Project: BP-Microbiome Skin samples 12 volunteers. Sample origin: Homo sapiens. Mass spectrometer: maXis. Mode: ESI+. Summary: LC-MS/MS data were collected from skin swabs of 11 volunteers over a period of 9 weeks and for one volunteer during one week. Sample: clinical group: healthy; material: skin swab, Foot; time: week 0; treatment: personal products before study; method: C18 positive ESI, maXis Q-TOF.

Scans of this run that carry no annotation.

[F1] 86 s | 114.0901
96.0397 , 8
114.0905 , 100

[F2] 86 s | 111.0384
79.0144 , 49
87.0043 , 47
88.0242 , 50
99.0079 , 100
101.8668 , 11

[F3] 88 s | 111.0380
87.0046 , 100
88.0245 , 30
96.0066 , 27
99.0060 , 20
100.0293 , 36

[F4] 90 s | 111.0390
77.9999 , 24
79.0197 , 35
87.0022 , 62
88.0223 , 100
92.8981 , 24
96.0106 , 41
97.0307 , 72
99.0131 , 44
100.0316 , 39
106.0359 , 48
111.0351 , 35

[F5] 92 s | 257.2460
97.0986 , 65
107.0825 , 76
109.0956 , 67
131.1046 , 75
135.0998 , 100
153.1206 , 58
158.0600 , 60
170.9048 , 67
173.1524 , 74
198.0856 , 71
215.0508 , 71
219.2104 , 68
230.0037 , 92
238.2252 , 60
238.2528 , 74
239.0267 , 65
239.1450 , 81
240.1467 , 76

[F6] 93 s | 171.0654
112.9496 , 52
114.0933 , 61
125.9818 , 36
126.0911 , 87
134.0297 , 78
148.0056 , 97
148.9770 , 96
150.0294 , 58
159.0136 , 100
162.9686 , 96

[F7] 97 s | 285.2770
83.0803 , 23
101.0579 , 23
109.0976 , 17
113.1342 , 35
115.8690 , 20
135.1182 , 23
139.1431 , 9
150.9684 , 27
153.1255 , 23
155.1790 , 19
183.0955 , 23
189.9177 , 15
191.1800 , 20
201.1808 , 22
205.1192 , 16
240.9822 , 22
267.9304 , 18
285.2753 , 100

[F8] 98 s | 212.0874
82.0254 , 73
97.9899 , 66
125.9862 , 44
129.0481 , 59
130.0845 , 70
133.0878 , 69
136.0719 , 63
152.0818 , 81
157.0219 , 24
162.0054 , 66
176.0971 , 60
184.9724 , 47
190.0163 , 53
192.9405 , 53
193.9607 , 66
195.1197 , 69
212.0866 , 100

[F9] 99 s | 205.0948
87.0458 , 34
90.9730 , 44
97.9664 , 38
101.0556 , 37
130.0868 , 33
144.0467 , 55
146.0596 , 96
146.9578 , 73
150.9855 , 37
155.9750 , 38
170.0638 , 40
174.0665 , 60
180.0151 , 34
181.0114 , 36
181.9514 , 52
186.9596 , 66
188.0348 , 44
188.0717 , 100

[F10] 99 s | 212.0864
85.1038 , 38
93.0687 , 54
130.0845 , 14
143.9918 , 31
149.9394 , 22
158.1175 , 25
168.1817 , 40
186.9868 , 40
187.9585 , 35
189.1268 , 39
212.0890 , 100

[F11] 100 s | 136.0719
91.0564 , 42
112.0324 , 45
116.9660 , 74
118.9470 , 22
118.9731 , 32
136.0722 , 100

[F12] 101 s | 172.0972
109.9568 , 38
113.9362 , 31
114.0901 , 100
134.9542 , 27
135.0743 , 34
148.9794 , 39
172.0937 , 76

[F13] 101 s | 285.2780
90.0633 , 44
103.0744 , 35
111.1148 , 28
113.0975 , 31
123.1088 , 34
153.0419 , 29
181.1612 , 32
195.0921 , 28
226.1041 , 35
226.9448 , 37
227.1994 , 38
228.0032 , 29
229.2175 , 42
247.2252 , 32
248.8971 , 31
262.0410 , 33
267.0819 , 34
285.2739 , 100

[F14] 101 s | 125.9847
88.9311 , 87
90.0614 , 71
90.9502 , 100
102.0315 , 55

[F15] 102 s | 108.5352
87.0032 , 70
90.9465 , 49
91.0261 , 100

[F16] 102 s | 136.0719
94.0668 , 26
98.9566 , 21
115.0765 , 11
116.0060 , 30
124.0569 , 34
133.0511 , 38
136.0728 , 100

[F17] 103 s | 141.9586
82.0255 , 25
85.0634 , 25
97.0633 , 24
99.9558 , 25
107.0825 , 22
111.0393 , 44
114.0870 , 28
125.0936 , 100
125.9862 , 19

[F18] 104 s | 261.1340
84.9571 , 10
102.0516 , 26
132.1022 , 30
143.1035 , 16
143.9919 , 25
162.0032 , 18
164.9210 , 15
166.0948 , 12
198.1080 , 7
202.0418 , 13
203.0348 , 32
213.0817 , 20
225.0053 , 20
232.0039 , 26
244.1192 , 27
245.0855 , 26
261.1334 , 100

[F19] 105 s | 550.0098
115.9589 , 33
133.9699 , 32
159.1089 , 37
267.9272 , 37
355.0955 , 44
361.9348 , 25
389.7911 , 40
441.2635 , 44
477.9594 , 44
483.0973 , 29
492.1754 , 32
508.8305 , 36
512.1407 , 31
526.4831 , 36
526.9918 , 100
527.4847 , 43
527.9758 , 56
538.4880 , 42

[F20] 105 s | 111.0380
87.0010 , 58
97.0281 , 56
99.0120 , 100
100.0353 , 48
102.0335 , 54

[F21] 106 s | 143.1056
83.0206 , 47
107.0833 , 88
111.0373 , 60
118.9623 , 49
125.0220 , 40
125.0976 , 28
125.9841 , 36
143.1030 , 100

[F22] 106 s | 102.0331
79.0190 , 100
85.0268 , 31
88.0214 , 44
91.0242 , 49
97.0301 , 62

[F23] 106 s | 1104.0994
183.0981 , 100
184.1004 , 28
185.0186 , 33
591.8006 , 32
720.6055 , 24
814.8334 , 25
842.7380 , 23
842.9977 , 20
859.3181 , 24
943.9617 , 25
944.0082 , 61
944.1158 , 22
944.9885 , 25
953.8714 , 29
977.2147 , 18
994.6172 , 18
1011.7877 , 26
1054.6691 , 31

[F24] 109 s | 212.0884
98.9882 , 23
125.9840 , 26
130.0852 , 71
133.0213 , 37
149.9418 , 43
153.0566 , 31
176.9238 , 27
178.1449 , 3
187.9640 , 30
187.9885 , 24
192.9819 , 16
193.1145 , 30
194.9366 , 22
195.1238 , 31
196.1764 , 21
212.0884 , 100

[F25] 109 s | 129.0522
111.0791 , 52
111.9651 , 49
129.0496 , 100

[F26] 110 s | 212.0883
93.0687 , 38
109.0644 , 9
130.0831 , 78
132.9617 , 33
133.0832 , 37
136.9150 , 40
136.9313 , 35
151.9740 , 41
183.1520 , 56
194.0854 , 47
194.9425 , 46
212.0880 , 100

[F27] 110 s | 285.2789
102.0757 , 57
103.0723 , 58
117.0876 , 45
153.1378 , 50
156.0445 , 61
179.1360 , 38
181.0863 , 56
188.0676 , 33
219.0809 , 43
225.1096 , 24
239.1465 , 54
243.2496 , 28
245.0325 , 41
261.9122 , 37
263.0104 , 33
264.9193 , 31
268.9141 , 39
285.2805 , 100

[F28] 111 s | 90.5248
79.0145 , 100
81.4503 , 66

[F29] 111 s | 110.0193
78.0007 , 63
79.0162 , 24
86.0048 , 49
87.0060 , 51
88.0242 , 61
90.9427 , 31
94.9461 , 13
96.0103 , 71
97.0275 , 49
98.0117 , 62
99.0148 , 100
99.9519 , 24
101.9011 , 17
110.0195 , 42

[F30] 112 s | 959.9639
368.8927 , 10
641.8589 , 10
642.9221 , 10
696.9852 , 14
722.4366 , 14
723.4736 , 10
772.6518 , 10
808.9702 , 12
822.2893 , 15
842.6508 , 13
843.3319 , 10
870.1556 , 12
888.9450 , 10
909.9968 , 12
915.9374 , 10
922.0361 , 12
935.1270 , 10
959.9657 , 100

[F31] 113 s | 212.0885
84.9589 , 33
123.0823 , 26
125.9862 , 31
130.0862 , 48
131.0864 , 23
144.0181 , 41
149.0619 , 26
169.9497 , 14
175.0383 , 28
175.1488 , 19
177.9699 , 17
184.1164 , 28
185.0185 , 19
194.9421 , 27
195.1031 , 33
195.1247 , 29
209.7547 , 31
212.0860 , 100

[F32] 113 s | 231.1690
113.9638 , 60
132.0976 , 93
165.9002 , 75
172.0971 , 73
173.0190 , 67
187.1200 , 87
189.1214 , 70
191.0646 , 61
201.8271 , 9
207.1343 , 100
212.9134 , 85

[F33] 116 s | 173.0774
80.9916 , 30
89.9444 , 27
91.0526 , 27
97.0261 , 22
111.0455 , 26
114.0678 , 23
122.0171 , 36
127.0774 , 32
128.0181 , 31
137.0569 , 30
151.9592 , 30
155.0676 , 45
173.0799 , 100

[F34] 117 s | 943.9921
129.0482 , 18
136.0743 , 26
287.9721 , 28
443.1490 , 12
578.7767 , 14
583.9583 , 18
608.8477 , 20
658.7044 , 13
679.7010 , 19
733.0499 , 14
745.7692 , 22
805.4066 , 17
818.1448 , 12
825.3193 , 19
847.5807 , 13
870.6838 , 14
878.1436 , 21
943.9896 , 100

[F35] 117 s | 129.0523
92.9384 , 93
98.9527 , 24
129.0501 , 100

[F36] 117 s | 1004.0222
548.7872 , 21
554.8768 , 27
568.8054 , 24
581.8320 , 23
596.9474 , 29
613.1917 , 32
616.9534 , 18
620.9249 , 21
639.7858 , 20
648.8738 , 25
763.8635 , 21
764.8528 , 24
864.2198 , 28
871.6754 , 24
943.3643 , 19
943.9863 , 100
945.0034 , 28
971.8524 , 24

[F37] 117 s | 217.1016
123.0779 , 39
125.0597 , 27
125.9885 , 27
144.0795 , 100
145.0817 , 37
170.0561 , 33
173.0059 , 12
182.1151 , 26
183.0983 , 70
188.0731 , 28
191.1224 , 32
193.0372 , 24
212.9773 , 23
217.1019 , 78

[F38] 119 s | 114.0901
83.5394 , 28
99.5111 , 30
114.0921 , 100

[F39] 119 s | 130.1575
88.0093 , 24
110.0173 , 36
111.0414 , 39
130.1569 , 100

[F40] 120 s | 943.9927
170.0742 , 7
206.9427 , 16
207.0628 , 16
316.1718 , 10
379.1461 , 10
393.8640 , 13
446.9317 , 8
543.1064 , 12
596.8745 , 13
666.0051 , 10
716.5126 , 14
728.5087 , 16
747.2411 , 11
785.0292 , 9
851.0277 , 13
911.1727 , 9
941.9848 , 10
943.9893 , 100

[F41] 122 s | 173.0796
81.0704 , 12
97.0653 , 6
101.0623 , 22
112.0745 , 15
114.0933 , 12
115.9739 , 10
127.0730 , 15
131.9298 , 12
142.9917 , 9
148.9794 , 11
150.0075 , 11
155.0821 , 9
155.1059 , 11
155.1568 , 6
156.0644 , 13
173.0781 , 100

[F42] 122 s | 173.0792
97.0652 , 33
101.0539 , 32
107.0166 , 3
111.0414 , 37
144.0013 , 30
148.9769 , 22
155.0702 , 25
155.1295 , 8
156.0693 , 25
173.0795 , 100

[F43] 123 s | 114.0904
93.8586 , 31
114.0911 , 100

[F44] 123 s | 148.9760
84.9571 , 64
88.0502 , 96
107.9482 , 81
116.9736 , 64
124.9996 , 100
127.0124 , 91
130.0074 , 82
132.0029 , 84

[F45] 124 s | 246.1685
85.0249 , 33
87.0403 , 38
132.0943 , 31
158.0799 , 35
166.0487 , 22
185.0103 , 25
186.1097 , 43
187.1014 , 40
188.1002 , 21
188.2420 , 22
193.0730 , 25
202.0601 , 12
213.0439 , 46
229.0820 , 29
229.1181 , 31
246.1656 , 100

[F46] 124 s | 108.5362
87.0042 , 35
89.5019 , 15
96.0086 , 10
97.5111 , 18
98.5112 , 100
99.2455 , 4
99.5289 , 19

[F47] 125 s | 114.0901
84.0142 , 26
91.0014 , 23
103.0077 , 6
114.0916 , 100

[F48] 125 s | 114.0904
80.9505 , 23
91.0014 , 25
95.0410 , 18
97.0613 , 16
114.0889 , 100

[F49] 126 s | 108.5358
87.0022 , 100
88.9517 , 31
89.9632 , 27
96.8910 , 16
98.0135 , 62

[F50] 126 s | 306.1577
87.0440 , 54
101.0559 , 37
143.9989 , 44
166.0845 , 51
193.0067 , 43
195.1003 , 43
202.1321 , 37
205.1306 , 28
213.1106 , 33
240.9853 , 32
255.0312 , 34
265.0033 , 43
269.1455 , 46
287.1662 , 28
290.2704 , 23
291.2535 , 58
306.1573 , 100

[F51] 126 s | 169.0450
111.0958 , 45
116.9822 , 29
125.1063 , 84
126.0665 , 71
128.9510 , 83
149.9666 , 77
151.1010 , 100
164.0846 , 47

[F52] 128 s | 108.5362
87.0013 , 100
87.9645 , 58
88.0782 , 36
97.8660 , 40
99.8882 , 36
100.0810 , 51

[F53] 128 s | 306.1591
101.0579 , 34
113.0615 , 25
134.9981 , 30
136.0766 , 36
143.0773 , 25
156.0768 , 28
173.1261 , 32
188.0702 , 28
210.8935 , 21
218.8631 , 29
225.0052 , 20
237.1271 , 25
265.0616 , 35
270.1542 , 23
283.0242 , 19
304.1358 , 25
304.2398 , 21
306.1555 , 100

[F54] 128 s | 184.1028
97.9657 , 75
102.9694 , 50
113.9638 , 48
118.9449 , 67
126.9677 , 65
137.0988 , 48
140.1015 , 51
141.9577 , 100
148.9866 , 42
152.0328 , 51
153.0689 , 53
154.0864 , 44
159.9669 , 100
160.9775 , 53
162.0107 , 44
162.0487 , 49
166.0960 , 78
169.0542 , 53

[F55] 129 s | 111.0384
87.0032 , 40
88.0230 , 40
91.0242 , 31
97.0300 , 38
97.0555 , 11
99.0112 , 100
107.9358 , 12
108.0681 , 14

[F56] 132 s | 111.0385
87.0008 , 23
88.0241 , 66
90.0085 , 63
99.0115 , 100
106.0345 , 74
111.0372 , 12

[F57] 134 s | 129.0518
98.9190 , 51
99.9458 , 17
110.0207 , 100
118.0403 , 54

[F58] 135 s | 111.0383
87.0060 , 44
88.0229 , 59
96.0086 , 39
97.0300 , 52
99.0140 , 100
100.0095 , 18

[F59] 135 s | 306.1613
88.0745 , 37
140.0874 , 23
177.0508 , 18
182.8347 , 19
189.0066 , 22
220.0707 , 23
232.7767 , 17
265.0423 , 27
284.0151 , 15
286.7723 , 11
288.1812 , 14
290.9891 , 17
296.1527 , 27
303.1140 , 6
306.1648 , 100

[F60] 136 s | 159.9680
97.9703 , 45
113.9606 , 44
125.0930 , 31
125.9862 , 44
131.9710 , 19
137.9918 , 45
141.9619 , 100
142.0827 , 51
142.9560 , 9
143.0678 , 34
144.8447 , 10
159.9715 , 97

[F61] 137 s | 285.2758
90.0651 , 45
95.0836 , 45
105.0699 , 42
133.0786 , 63
134.0900 , 47
139.1103 , 42
147.1097 , 44
160.9649 , 38
172.0632 , 43
191.1581 , 42
196.0706 , 47
205.9230 , 43
226.1010 , 39
247.2345 , 40
253.2060 , 58
267.2866 , 39
283.1547 , 48
285.2769 , 100

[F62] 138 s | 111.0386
87.0021 , 100
91.0564 , 33
93.0668 , 22
96.0077 , 58
97.0283 , 76
98.8775 , 10
99.0119 , 98
100.0313 , 27
104.8723 , 29
106.0318 , 47

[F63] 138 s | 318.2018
86.0951 , 46
159.1089 , 35
159.1340 , 60
179.0375 , 33
187.1089 , 100
192.0799 , 48
197.0796 , 33
205.1221 , 56
209.0815 , 33
221.1247 , 35
229.0699 , 36
233.0709 , 40
236.0729 , 35
260.0591 , 38
264.0689 , 37
281.8883 , 35
283.1513 , 35
294.2399 , 42

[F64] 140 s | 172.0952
119.0511 , 36
127.0729 , 60
130.9657 , 61
143.9297 , 36
149.9393 , 43
155.1047 , 40
172.0961 , 100

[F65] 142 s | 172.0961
87.0445 , 52
107.9502 , 30
128.0226 , 39
130.9679 , 78
131.1022 , 48
131.9297 , 50
147.9426 , 36
150.0123 , 47
155.1120 , 19
172.0959 , 100

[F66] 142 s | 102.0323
78.4235 , 44
83.0476 , 20
88.0222 , 53
90.5222 , 100
91.5445 , 55
94.0532 , 54
99.5288 , 52

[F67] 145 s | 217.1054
101.0638 , 19
111.0434 , 19
115.9759 , 16
134.0480 , 23
144.1087 , 18
155.0683 , 41
158.0802 , 19
160.1134 , 18
162.9787 , 14
163.0777 , 14
173.0832 , 15
177.0110 , 14
177.9857 , 22
194.9364 , 18
197.0069 , 21
199.0743 , 18
200.1669 , 10
217.1021 , 100

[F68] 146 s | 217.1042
86.0637 , 35
115.9781 , 14
133.9859 , 22
136.9498 , 10
137.0918 , 10
156.0196 , 12
156.0717 , 11
171.0710 , 16
172.9482 , 15
176.9555 , 11
177.9777 , 17
201.1638 , 19
217.1029 , 100

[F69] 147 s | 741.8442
182.0800 , 82
196.0649 , 89
217.0610 , 73
232.0249 , 71
233.1284 , 70
286.1026 , 91
355.0353 , 100
411.1924 , 86
413.1660 , 73
541.7493 , 71
553.0187 , 100
588.2651 , 71
588.3278 , 86
608.7980 , 91
643.2089 , 71
685.9183 , 100
722.4361 , 97
726.9689 , 86

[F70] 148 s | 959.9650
111.0330 , 46
163.0624 , 45
204.0841 , 38
461.8941 , 35
462.0265 , 47
463.0756 , 40
614.0527 , 51
634.8868 , 41
719.3989 , 38
723.4409 , 39
742.1680 , 40
759.2160 , 37
765.4183 , 39
816.0073 , 52
820.2947 , 37
867.0966 , 36
953.1641 , 38
959.9552 , 100

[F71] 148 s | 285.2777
86.1024 , 50
101.0958 , 59
118.0835 , 52
125.0996 , 100
143.1081 , 53
177.1671 , 46
179.0534 , 49
213.1889 , 45
227.0524 , 41
227.0793 , 62
227.1368 , 42
243.1293 , 48
243.2246 , 57
243.9786 , 57
248.1353 , 56
249.1478 , 67
268.0605 , 40
269.1682 , 55

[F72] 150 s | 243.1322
87.0235 , 58
123.0800 , 51
124.9595 , 21
132.1010 , 35
163.0344 , 30
172.0943 , 43
175.0749 , 36
177.0903 , 39
177.9776 , 23
180.0122 , 28
185.0155 , 40
197.1228 , 100
199.0854 , 49
199.1107 , 26
227.1272 , 27
233.1587 , 10
243.1310 , 73

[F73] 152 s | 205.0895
101.0598 , 28
121.9578 , 20
123.0793 , 31
124.1187 , 28
130.0867 , 21
135.9327 , 26
141.0985 , 28
144.0991 , 22
148.0876 , 28
160.0782 , 33
162.0637 , 24
165.0050 , 29
169.0853 , 21
183.0765 , 68
187.0963 , 56
187.1443 , 20
188.9708 , 20
205.0877 , 100

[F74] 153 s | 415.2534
89.0586 , 57
131.0795 , 33
133.0859 , 57
134.0918 , 73
135.0858 , 28
171.1100 , 28
177.1110 , 91
242.9767 , 28
254.1018 , 27
265.1003 , 28
266.1696 , 25
327.2008 , 50
331.2102 , 26
331.8690 , 25
364.3173 , 25
371.2789 , 30
373.1966 , 27
415.2556 , 100
